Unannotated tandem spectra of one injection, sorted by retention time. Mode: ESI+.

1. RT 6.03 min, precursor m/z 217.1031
74.9338/8 133.9300/13 139.0757/9 148.0849/7 149.0929/9 151.9279/8 155.9730/7 165.0219/7 169.0180/8 177.0048/13 193.0546/6 194.0002/8 196.9753/11 217.1040/100

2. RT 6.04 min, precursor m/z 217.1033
133.9277/24 140.9986/13 156.9700/5 160.8830/6 174.9510/8 177.0044/10 192.9950/9 206.1064/16 212.9910/10 217.1056/100

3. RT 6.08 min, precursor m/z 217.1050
116.0599/10 129.9751/12 130.9810/8 152.9767/14 156.9796/8 157.0394/15 174.9734/15 176.9698/17 177.0039/6 181.0477/9 184.1176/12 186.1078/13 214.1638/9 217.1024/100

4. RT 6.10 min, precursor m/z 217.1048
105.0702/9 112.1119/11 117.0717/8 150.9675/11 151.9774/16 159.0139/7 162.1365/5 167.0222/8 173.0617/10 173.9825/7 193.9990/7 194.9645/6 202.1379/7 217.1044/100

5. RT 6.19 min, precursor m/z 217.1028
83.0859/9 135.9294/11 147.9455/7 149.0159/9 151.9475/11 161.1008/8 163.0262/11 170.9929/10 176.9726/9 177.0072/9 193.1322/9 199.8672/8 202.1387/10 217.1048/100

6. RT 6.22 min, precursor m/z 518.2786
395.2281/19 395.4878/5 413.2328/27 414.2416/13 431.2464/15 432.2502/11 449.2587/26 450.2646/9 467.2638/18 477.2491/7 495.2620/100 496.2659/25 497.2621/7 516.2938/6

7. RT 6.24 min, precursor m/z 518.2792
395.2246/40 413.2373/43 414.2380/20 431.2455/50 432.2519/21 449.2556/84 450.2649/10 467.2679/44 468.2911/7 477.2507/11 486.3440/7 495.2630/100 496.2591/21 498.4957/13

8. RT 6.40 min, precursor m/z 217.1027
115.0286/5 115.9560/5 121.0349/14 131.0041/10 133.9287/35 147.1080/10 149.0566/10 153.9427/10 177.0650/6 178.0205/11 194.0060/10 213.0373/11 217.1057/100

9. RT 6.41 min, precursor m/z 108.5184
87.0044/100 88.0051/45 96.0078/43 98.0182/45 98.9723/47

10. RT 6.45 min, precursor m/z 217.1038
81.0672/11 149.0141/13 150.9743/9 151.9385/10 155.9780/8 165.8610/13 168.0898/5 173.9600/8 174.9787/8 176.0789/8 176.9871/12 193.0283/14 215.1087/14 217.1044/100

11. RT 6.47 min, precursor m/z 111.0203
77.9998/28 79.0007/46 87.0047/100 88.0054/37 96.0103/73 97.0089/70 98.0110/33 99.0135/97 99.9491/18 100.0169/26 106.0140/38 109.0165/36

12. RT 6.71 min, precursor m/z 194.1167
89.9852/3 97.9899/7 107.0451/7 123.1182/7 133.9311/5 135.0450/19 143.0746/9 154.9329/7 166.9774/8 171.9628/10 176.0874/7 183.0213/8 183.0853/7 194.1207/100

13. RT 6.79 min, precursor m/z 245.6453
121.1024/19 123.0362/21 149.0618/24 151.0687/24 169.0853/27 178.0916/41 189.0746/20 197.1004/34 198.8652/20 216.1247/56 225.1350/34 234.1093/20 234.1362/100 243.1411/23

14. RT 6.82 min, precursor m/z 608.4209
357.2283/11 357.2771/100 395.2315/12 411.2172/12 411.2687/9 413.2384/57 430.2374/13 431.2029/11 431.2501/29 449.2595/38 450.2508/12 467.2712/11 468.2723/9 608.4216/42

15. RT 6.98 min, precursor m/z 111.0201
77.9986/47 79.0202/36 82.9976/38 87.0056/99 88.0058/93 89.0046/30 95.9992/41 97.0138/79 99.0133/100 100.0143/42 111.0203/40

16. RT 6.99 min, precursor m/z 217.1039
87.9140/8 123.1145/8 131.0029/15 133.9311/7 162.9037/9 168.9720/7 176.9572/17 193.0039/9 193.9835/6 195.0168/11 202.1420/13 205.0847/7 205.1300/12 217.1047/100

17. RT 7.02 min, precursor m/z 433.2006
125.9278/6 205.0339/6 215.1763/7 222.9983/7 262.1585/7 291.1820/7 323.1951/26 324.1978/8 335.1593/9 369.2390/21 372.3281/6 386.3989/7 431.2746/11 433.2028/100

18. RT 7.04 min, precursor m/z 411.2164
81.0691/10 84.0794/17 95.0896/7 110.0683/6 137.1220/6 221.1158/6 251.1478/6 303.1610/6 306.1392/6 329.2471/100 330.2456/23 347.2532/39 352.9786/7 409.3414/15

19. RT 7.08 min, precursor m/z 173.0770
119.9544/11 125.9651/6 131.0287/9 131.9271/6 132.0007/6 149.9415/7 149.9595/9 150.0159/16 150.1753/6 167.9728/14 173.0786/100

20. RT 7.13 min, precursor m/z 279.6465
81.0738/10 112.9880/19 119.0861/8 124.9977/25 131.9742/8 162.9489/11 173.0707/8 181.9622/8 184.0729/23 236.9685/9 240.0348/8 240.0971/100 261.0485/9 269.9024/8

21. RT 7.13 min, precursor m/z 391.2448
125.0996/3 143.1086/3 147.0752/2 158.0879/2 177.1347/2 233.0400/3 233.8577/2 248.9463/2 283.0664/2 307.2556/3 308.2669/3 356.1269/3 363.3732/2 391.2435/100

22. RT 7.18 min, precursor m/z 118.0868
84.9414/6 115.0553/11 118.0863/100

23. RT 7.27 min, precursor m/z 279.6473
104.1069/45 126.0321/33 159.0444/30 162.9456/32 163.0120/25 175.0681/30 177.0106/24 181.0588/28 184.0719/100 184.1197/25 192.9568/25 255.1318/35 271.0870/28 271.1168/44

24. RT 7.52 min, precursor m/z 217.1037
133.9305/11 133.9716/6 135.9276/8 150.9650/7 153.9351/8 174.9521/7 177.0051/19 197.1150/12 209.7580/5 217.1039/100

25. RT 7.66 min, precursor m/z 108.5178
78.0003/10 87.0031/9 97.5155/9 98.5127/100 99.5157/12 105.5282/11

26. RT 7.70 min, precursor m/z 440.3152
113.1312/6 266.2790/20 317.2129/7 321.2107/6 355.2399/6 381.1507/7 397.1855/6 397.2736/30 398.2763/8 398.7884/8 421.3239/7 422.2989/11 438.2960/15 440.3094/100

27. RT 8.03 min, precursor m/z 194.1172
107.0470/13 111.0944/12 113.9437/16 117.9765/11 133.9301/13 133.9689/10 134.0888/14 135.0426/21 135.1186/10 152.9413/15 169.9470/12 172.9808/10 183.9071/18 194.1157/100

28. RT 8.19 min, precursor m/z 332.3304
81.0686/13 91.0557/8 92.0580/8 98.9778/7 182.9061/9 239.2388/14 240.2695/23 241.2720/7 290.1606/8 313.2730/13 314.2863/10 320.1813/8 330.3116/7 332.3329/100

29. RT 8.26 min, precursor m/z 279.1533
95.0864/25 112.0337/17 130.9989/13 149.0150/31 149.1339/15 167.0371/21 200.9650/13 203.0277/13 234.0634/13 238.1301/12 249.1472/18 257.9198/12 267.1718/15 279.1522/100

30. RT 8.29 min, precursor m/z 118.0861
111.0287/10 118.0863/100

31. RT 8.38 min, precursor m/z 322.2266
85.1022/7 93.0207/12 112.0278/24 128.1184/7 131.0020/24 167.0219/7 211.2047/12 217.1228/22 223.0506/20 285.1732/11 303.1849/29 305.1955/8 320.2249/13 322.2250/100

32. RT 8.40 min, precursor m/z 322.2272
112.0298/24 149.0102/16 165.0916/20 180.0192/11 217.1276/53 223.0511/12 238.9273/13 271.9765/11 277.2188/23 279.1602/15 285.1740/23 320.1744/18 320.2272/15 322.2283/100

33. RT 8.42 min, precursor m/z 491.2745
176.9844/7 240.9826/4 251.0264/24 261.1122/4 286.9690/4 338.1075/7 339.2941/8 374.6711/4 431.2978/4 477.2033/4 488.2783/5 489.2608/4 489.3359/4 491.2779/100

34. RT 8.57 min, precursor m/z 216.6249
95.0853/8 117.0701/5 120.9206/4 121.1012/4 131.0013/30 135.1160/3 135.9248/7 149.0094/13 161.0948/3 167.0262/5 171.0846/5 196.1114/100 205.1164/16 209.9928/5

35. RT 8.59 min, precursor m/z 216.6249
79.0580/3 81.0739/3 83.0898/4 85.0670/3 93.0711/5 100.0124/4 109.0672/3 113.9931/3 130.9982/11 135.1151/4 149.0141/18 196.1106/100 197.1180/3 205.1152/13

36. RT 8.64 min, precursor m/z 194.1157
81.0628/9 89.0619/10 107.0501/8 113.0946/11 121.0975/7 131.0019/25 135.0458/32 137.0511/11 148.0891/8 154.9625/11 169.9819/8 174.9702/9 180.9628/8 194.1157/100

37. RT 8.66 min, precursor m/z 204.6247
98.0736/5 121.1052/5 122.0537/4 130.9979/30 135.1131/7 148.9561/5 149.0119/25 151.8961/5 167.0201/8 180.9564/7 193.1170/100 195.1096/4 195.1330/6 202.1194/16

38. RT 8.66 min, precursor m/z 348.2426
83.0845/2 112.0286/21 131.0034/7 149.0118/7 219.2095/3 223.0477/10 230.1359/15 237.2204/7 293.1825/8 311.1877/24 312.1820/3 329.2029/7 330.2013/3 348.2419/100

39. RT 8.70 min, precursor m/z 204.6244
81.0689/6 95.0872/8 97.1044/9 112.9903/7 131.0016/56 136.1205/9 137.1337/9 149.0117/65 149.1311/6 167.0219/18 184.1133/8 193.1152/100 194.1185/11 202.0823/5

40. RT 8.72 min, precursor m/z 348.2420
112.0288/17 113.0282/2 114.0255/3 121.0347/3 131.0006/4 137.1311/2 149.0132/4 223.0490/10 230.1344/21 237.2201/3 293.1790/11 311.1884/25 329.1992/8 348.2425/100

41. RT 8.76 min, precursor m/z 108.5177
87.0051/49 89.5087/14 97.5112/12 97.5246/8 98.5118/100

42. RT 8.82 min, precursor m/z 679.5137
311.1886/3 348.2417/16 348.7448/6 349.2448/2 351.2501/100 352.2534/19 353.2572/3 512.3738/15 512.8761/10 513.3763/3

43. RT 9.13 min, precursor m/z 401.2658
95.0838/3 135.1198/2 147.1175/2 189.0015/2 197.1247/3 236.0678/2 261.0426/2 263.1090/2 374.2485/4 383.1791/3 383.7456/6 384.2356/2 399.3055/18 401.2636/100

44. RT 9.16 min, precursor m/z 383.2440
81.0707/14 83.0876/12 95.0883/19 109.1022/15 121.0981/22 215.0206/14 245.2290/25 263.2356/100 264.2411/16 333.1506/13 334.1743/14 335.1669/59 336.1665/15 337.2744/25

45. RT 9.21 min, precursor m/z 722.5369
337.2050/10 338.2099/13 365.2633/17 368.2565/8 371.2470/22 374.2563/39 374.7577/27 375.2491/13 377.2658/100 378.2687/24 379.2793/8 545.3972/30 545.8993/29 551.3953/27

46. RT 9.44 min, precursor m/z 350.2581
109.1020/3 112.0285/31 131.0015/18 149.0126/8 167.0301/3 223.0503/15 231.1408/17 295.1958/8 313.2025/14 313.2735/5 314.2065/4 331.2137/16 331.2822/3 350.2574/100

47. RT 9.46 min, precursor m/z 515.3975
112.0290/16 121.0340/3 131.0018/4 223.0470/5 231.1433/23 295.1949/4 313.2069/5 331.2140/5 350.2578/100 350.7590/31 351.2633/7 352.2559/3 387.2426/6 515.3967/16

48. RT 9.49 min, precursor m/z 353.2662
95.0187/2 112.0289/1 131.0025/4 229.0552/1 231.1334/3 245.2227/1 311.1488/3 328.1691/2 329.1546/2 331.2166/2 350.7606/2 351.2613/13 351.7657/4 353.2649/100

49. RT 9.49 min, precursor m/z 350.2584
85.1015/5 112.0278/22 121.0316/4 130.9993/6 149.0114/7 223.0442/8 231.1377/7 295.1981/5 311.1501/4 313.2046/8 313.2717/6 331.2094/4 331.2849/5 350.2577/100

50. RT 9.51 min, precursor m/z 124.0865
83.0657/6 124.0874/100

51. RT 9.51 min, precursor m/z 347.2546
93.0552/12 109.0993/12 131.0005/10 148.9780/13 162.9057/10 167.0006/12 254.9184/14 255.0613/10 257.0382/13 314.7290/12 326.1504/12 327.1642/21 344.0956/9 347.2566/100

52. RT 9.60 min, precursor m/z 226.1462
81.0701/12 84.0891/20 109.0966/20 131.0019/100 131.0864/23 133.0066/13 149.0097/77 167.0148/31 184.9821/13 185.1238/24 194.1267/31 202.1341/18 203.1294/89 212.1347/84

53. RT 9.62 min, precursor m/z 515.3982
112.0302/6 131.0016/5 223.0501/5 231.1413/16 233.1368/3 240.1461/4 295.1904/5 313.2047/23 350.2569/100 350.7584/46 351.2603/13 387.2411/15 513.3549/9 515.3917/34

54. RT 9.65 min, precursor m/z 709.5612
339.2209/3 349.2638/3 350.2604/4 353.2663/100 354.2719/14 363.2679/13 377.2699/5 379.2811/85 380.2825/31 528.3895/4 528.9100/8 541.9142/10 706.4771/8 707.4740/3

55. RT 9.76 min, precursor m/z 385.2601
95.0848/17 166.9925/9 208.9965/11 231.0117/8 239.0233/9 241.0195/12 242.9843/7 253.1363/44 254.1337/17 265.2503/34 266.2582/12 339.2932/13 355.1932/15 385.2612/100

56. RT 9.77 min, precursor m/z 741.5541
241.0244/12 253.1400/11 265.2526/18 379.2773/13 380.2860/27 381.2894/15 384.2622/16 385.2590/100 385.7634/48 386.2603/53 386.7607/17 387.2594/11 413.2143/17 563.4040/11

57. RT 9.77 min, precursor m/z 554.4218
83.0848/4 112.0284/12 131.0004/3 223.0488/7 244.1528/20 321.2126/5 339.2195/23 340.2251/4 376.2731/100 376.7734/57 377.2738/7 395.2494/3 551.2733/4 554.4264/17

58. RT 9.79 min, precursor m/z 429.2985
141.0008/4 151.9184/4 152.9954/4 249.1503/8 263.1284/4 313.0674/4 317.1158/4 339.2183/11 376.2704/9 376.7757/5 395.2433/4 397.1785/4 427.2954/12 429.2985/100

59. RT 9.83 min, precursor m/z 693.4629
195.0666/6 225.0406/7 237.0986/6 334.1712/8 336.1686/7 337.1668/100 338.1689/19 339.1610/28 355.1969/7 410.2112/10 413.2213/9 414.2257/6 690.4529/11 691.4669/14

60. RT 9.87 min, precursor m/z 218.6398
95.0838/3 96.0857/2 100.9952/3 112.9911/3 121.0996/7 131.0001/16 135.1163/4 149.0124/30 167.0203/15 198.1288/28 207.1321/100 210.8082/3 216.1324/9 217.1037/19

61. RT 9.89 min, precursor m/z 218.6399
93.0726/4 97.1037/6 109.1031/7 121.1016/3 131.0021/36 149.0117/20 149.1314/3 167.0227/14 198.0987/3 198.1288/24 205.2037/3 207.1312/100 216.1367/11 217.1036/26

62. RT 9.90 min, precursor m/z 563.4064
247.2389/8 265.2518/16 339.2876/15 357.3012/14 385.1970/8 385.2635/100 385.7639/25 386.2595/32 386.7609/19 387.2527/10 410.2346/8 413.2213/28 560.4019/10 561.4177/10

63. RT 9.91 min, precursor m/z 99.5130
87.0055/68 97.0099/100 98.0115/34

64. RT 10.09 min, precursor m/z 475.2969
91.0584/12 245.1230/12 251.0414/73 252.0465/13 271.0314/14 293.2352/12 307.1061/72 308.1209/19 363.1695/100 364.1752/14 375.8642/13 419.2316/71 439.2292/18 475.2912/64

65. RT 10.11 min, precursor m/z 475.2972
117.9678/9 251.0457/56 252.0483/15 307.1099/86 342.2370/12 357.3286/9 363.1714/69 364.1747/14 411.3163/9 419.2344/100 420.2307/9 439.3504/9 473.3193/9 475.2914/85

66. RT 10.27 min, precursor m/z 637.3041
109.1032/14 133.1026/13 191.1095/17 271.1386/16 337.0265/22 370.8438/15 414.2890/15 525.1705/22 581.2386/52 582.2493/16 634.4967/17 635.4055/34 635.4767/14 637.3120/100

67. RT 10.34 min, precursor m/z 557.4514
121.0628/3 162.9503/4 177.0528/3 289.1173/3 301.2122/100 302.2120/14 304.2373/3 429.0441/3 487.3742/3 509.3351/3 550.2740/3 554.3800/5 555.3723/9 555.4436/7

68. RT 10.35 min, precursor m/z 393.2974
173.0146/31 174.9845/17 189.0004/17 201.0177/18 313.1647/16 331.1817/26 349.1888/33 351.2828/13 354.1876/18 355.2010/12 367.1966/34 372.1999/35 391.2805/28 393.2963/100

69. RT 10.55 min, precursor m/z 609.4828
101.0727/3 148.0069/2 183.8862/2 208.9211/3 327.1774/2 327.2274/100 328.0996/2 328.2303/20 439.0776/2 488.8750/2 606.4282/2 606.4615/2 607.4029/4 607.4580/5

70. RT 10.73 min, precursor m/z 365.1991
173.0084/8 174.9911/21 176.9909/8 181.0546/7 187.0092/8 189.0057/14 195.0389/10 207.0636/7 211.0248/10 253.0728/9 259.0686/8 323.1464/9 363.1558/8 365.1967/100

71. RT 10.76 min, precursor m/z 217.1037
80.9432/14 90.9744/26 91.0996/9 117.9796/10 133.9277/8 135.9281/14 151.9404/37 174.9570/18 176.9481/13 194.9471/10 194.9605/11 200.0804/13 203.9771/15 217.1035/100

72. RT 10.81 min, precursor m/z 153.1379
113.0715/12 126.9853/8 130.9647/14 142.9747/6 153.1379/100

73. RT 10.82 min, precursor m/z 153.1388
117.9578/8 153.1365/100

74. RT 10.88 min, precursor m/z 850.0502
184.0694/20 452.9081/12 471.9689/12 522.2275/18 543.9606/17 641.1889/10 693.2098/13 803.3279/10 807.0810/11 808.0029/100 809.0098/21 810.0171/16 847.5204/12 850.0457/27

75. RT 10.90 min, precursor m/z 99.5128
79.0002/26 83.9932/9 88.0061/27 97.0105/100

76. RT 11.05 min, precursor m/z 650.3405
144.0659/7 168.0618/6 186.0758/26 199.9859/6 204.0852/22 264.2721/14 279.0017/16 280.9979/11 366.1384/51 383.0350/7 518.4948/6 536.5037/9 641.3328/8 650.3430/100

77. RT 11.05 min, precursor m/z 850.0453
175.0010/12 201.9988/12 209.0509/13 425.2279/14 543.1722/13 543.9735/14 563.9619/11 591.5245/12 651.3291/14 696.9864/12 773.7122/11 807.9982/100 809.0140/22 850.0509/23

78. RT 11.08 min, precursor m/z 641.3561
94.0762/7 158.9957/11 171.1024/8 204.0588/9 226.2638/12 255.0171/8 303.0358/10 314.2849/8 383.0491/9 459.2850/9 538.5223/9 561.3190/8 619.8934/8 641.3573/100

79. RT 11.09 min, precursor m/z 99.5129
77.9732/24 78.9985/25 88.0045/28 93.0005/20 97.0072/100 97.0935/37 98.0047/45

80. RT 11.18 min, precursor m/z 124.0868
115.9666/2 124.0865/100

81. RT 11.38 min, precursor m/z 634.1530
225.0427/7 225.0585/11 269.0015/6 286.0140/10 299.0546/7 355.0753/6 357.0635/8 358.0691/7 371.0946/7 372.0982/16 373.0956/21 374.0970/17 448.1156/8 634.1522/100

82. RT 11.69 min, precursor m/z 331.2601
127.9617/9 156.8888/5 162.8989/6 214.8715/6 242.8523/7 258.8789/9 264.8713/8 265.8905/9 292.2542/10 297.1606/9 308.1921/9 313.1573/7 326.9901/11 331.2577/100

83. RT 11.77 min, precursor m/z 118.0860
111.0099/5 118.0857/100

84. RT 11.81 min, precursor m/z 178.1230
119.0484/10 135.9321/18 136.0185/8 137.9229/18 161.1116/9 178.1208/100

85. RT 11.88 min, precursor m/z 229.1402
82.0627/10 129.9657/12 148.0917/10 155.0584/9 163.9614/18 165.9623/7 186.1128/11 186.9785/7 190.0984/18 229.1394/100

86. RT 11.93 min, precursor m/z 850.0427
163.0891/15 184.0727/55 279.0510/13 299.0602/15 337.9382/11 391.0988/13 403.0597/12 494.3279/14 707.4089/13 744.4722/14 782.5803/17 808.0018/100 808.9839/14 846.5251/17

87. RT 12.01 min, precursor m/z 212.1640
130.0860/100 131.0882/10 152.0094/9 170.1030/8 172.0733/16 174.9010/12 193.1028/7 210.1999/9 212.1606/51

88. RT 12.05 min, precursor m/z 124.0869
78.9844/2 124.0869/100

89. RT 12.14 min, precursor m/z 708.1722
225.0451/9 226.0620/6 287.0081/14 355.0683/8 356.0718/10 357.0660/13 372.1001/7 373.1001/11 374.1000/10 431.0830/9 432.0796/7 446.1192/7 706.5001/8 708.1676/100

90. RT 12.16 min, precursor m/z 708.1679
159.1178/13 184.0731/11 190.8935/15 223.0678/15 226.0553/11 299.0607/23 355.0834/12 356.0695/14 358.0713/19 361.0269/22 372.0982/13 705.4741/20 705.9306/12 708.1666/100

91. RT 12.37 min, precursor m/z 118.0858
97.9495/4 118.0862/100

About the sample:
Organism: Mus musculus
Mass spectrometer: maXis
Study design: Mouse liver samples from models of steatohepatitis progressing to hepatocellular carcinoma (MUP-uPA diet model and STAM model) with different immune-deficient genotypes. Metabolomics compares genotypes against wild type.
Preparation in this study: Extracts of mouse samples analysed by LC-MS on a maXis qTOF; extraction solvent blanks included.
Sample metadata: model: MUP-uPA; genotype: wild type
Data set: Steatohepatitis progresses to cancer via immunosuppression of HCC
